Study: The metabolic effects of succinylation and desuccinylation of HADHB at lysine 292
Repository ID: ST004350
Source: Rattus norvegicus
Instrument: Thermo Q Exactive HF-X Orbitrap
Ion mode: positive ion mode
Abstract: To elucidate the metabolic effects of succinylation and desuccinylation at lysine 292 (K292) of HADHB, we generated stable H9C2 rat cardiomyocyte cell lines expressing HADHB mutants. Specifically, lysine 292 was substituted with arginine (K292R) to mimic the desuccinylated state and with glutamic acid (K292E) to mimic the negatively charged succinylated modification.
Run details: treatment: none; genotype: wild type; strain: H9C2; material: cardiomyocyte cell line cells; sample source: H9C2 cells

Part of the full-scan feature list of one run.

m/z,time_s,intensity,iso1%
881.9414,249,1.2e6,-
282.1523,250,5.2e6,23
300.1627,250,4.0e6,-
410.1413,250,2.4e6,-
313.1617,250,2.3e6,-
178.1027,250,1.7e6,-
835.3045,250,1.7e6,-
255.1586,250,1.1e6,-
612.1813,250,8.7e5,-
520.1400,250,7.4e5,-
389.2120,251,1.2e6,-
128.0756,251,9.3e5,-
714.6404,252,3.1e6,-
172.0395,252,2.5e6,-
110.0651,252,1.6e6,-
266.0479,252,1.6e6,-
140.0685,252,1.5e6,-
248.0761,252,1.4e6,-
146.0603,252,1.3e6,-
456.1273,252,9.0e6,27
488.1524,252,4.2e6,-
264.0475,252,2.7e6,-
880.9459,252,2.1e6,-
563.0510,252,1.9e6,-
166.0321,252,1.7e6,-
173.0706,252,1.3e6,-
239.1638,252,7.3e5,-
107.0707,253,5.1e6,-
889.8975,253,3.5e6,68
562.8011,253,2.2e6,41
562.5491,253,1.6e6,-
779.7018,253,1.3e6,-
241.2027,253,8.9e5,-
667.8493,253,7.6e5,-
180.1591,254,7.8e6,-
89.0601,254,2.8e6,-
192.1025,254,2.7e6,-
881.6020,254,2.4e6,-
262.2369,254,1.3e6,-
83.0861,254,8.5e5,-
315.1370,254,8.3e5,-
714.7211,255,1.7e6,-
234.2066,255,1.6e6,-
186.1180,255,3.3e6,-
216.1955,255,1.6e6,-
201.0890,255,1.1e6,-
147.0307,255,7.7e5,-
177.1123,255,7.3e5,-
659.8980,256,2.4e6,-
278.9888,256,2.1e6,-
165.1275,256,1.1e6,-
152.0164,256,8.0e5,-
164.0667,256,7.9e5,-
183.1380,257,1.8e6,-
376.1904,257,1.2e6,-
397.1797,257,1.2e6,-
398.1706,257,1.0e6,-
213.9826,257,9.2e5,-
659.7432,258,2.0e6,-
433.2402,258,1.6e6,-
659.5903,258,1.5e6,-
119.0495,258,1.2e6,-
318.1707,258,1.1e6,-
223.1305,258,1.5e6,-
509.2973,258,1.0e6,-
225.0423,259,3.2e6,-
792.8260,259,3.0e6,-
213.1483,259,7.7e5,-
659.8261,260,2.2e6,-
163.1123,260,2.1e6,-
793.0279,260,1.6e6,-
246.1702,260,9.1e5,-
537.1655,260,8.1e5,-
881.5480,261,3.5e6,-
792.6204,261,2.8e6,-
835.1494,261,1.3e6,-
257.1359,261,1.2e6,-
621.4415,261,2.9e6,-
792.4290,261,2.5e6,-
150.0911,261,9.3e5,-
83.0551,261,8.0e5,-
320.1060,261,7.5e5,-
209.0378,262,1.6e6,-
262.1648,262,1.1e6,-
524.1750,263,7.5e6,23
216.1597,263,2.5e6,-
448.2109,263,2.0e6,-
267.1201,263,1.2e6,-
260.1640,264,3.7e6,-
198.1483,264,3.5e6,-
477.2641,264,2.4e6,-
714.5578,264,2.0e6,-
714.4750,264,1.2e6,-
440.1863,264,1.2e6,-
238.1415,264,8.7e5,-
218.1209,264,5.6e6,-
235.1307,264,1.5e6,-
243.1569,264,9.8e5,-
111.5413,264,9.2e5,-
209.2017,264,9.0e5,-
